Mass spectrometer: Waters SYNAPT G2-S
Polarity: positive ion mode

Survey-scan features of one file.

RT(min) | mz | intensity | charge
20.56 | 139.122 | 2.5e2 | -
20.57 | 635.402 | 2.2e2 | -
20.57 | 176.950 | 2.2e2 | -
20.57 | 180.978 | 2.1e2 | -
20.57 | 689.194 | 2.0e2 | -
20.59 | 260.955 | 3.8e2 | -
20.61 | 786.226 | 3.8e2 | -
20.61 | 214.250 | 2.3e2 | -
20.61 | 202.966 | 2.1e2 | -
20.62 | 344.980 | 2.1e2 | -
20.64 | 763.207 | 4.0e2 | 1
20.64 | 221.082 | 2.8e2 | -
20.66 | 707.113 | 4.4e2 | -
20.66 | 783.137 | 3.9e2 | -
20.66 | 707.132 | 3.0e2 | -
20.66 | 332.304 | 3.0e2 | -
20.66 | 306.303 | 2.3e2 | -
20.66 | 216.941 | 2.1e2 | -
20.66 | 230.136 | 2.1e2 | -
20.68 | 429.083 | 3.9e2 | -
20.68 | 727.218 | 2.9e2 | -
20.68 | 240.230 | 2.7e2 | -
20.68 | 242.282 | 2.1e2 | -
20.69 | 241.271 | 5.3e2 | -
20.69 | 143.034 | 3.6e2 | -
20.69 | 324.983 | 2.7e2 | -
20.72 | 460.471 | 4.3e2 | -
20.72 | 422.467 | 3.8e2 | -
20.72 | 420.963 | 3.1e2 | -
20.72 | 282.046 | 2.3e2 | -
20.72 | 258.961 | 2.0e2 | -
20.74 | 528.511 | 2.9e2 | -
20.74 | 327.379 | 2.1e2 | -
20.76 | 837.225 | 3.3e2 | -
20.76 | 227.005 | 2.0e2 | -
20.77 | 282.049 | 3.5e2 | -
20.77 | 689.185 | 3.0e2 | -
20.77 | 631.098 | 2.8e2 | -
20.77 | 452.910 | 2.3e2 | -
20.79 | 363.366 | 3.0e2 | -
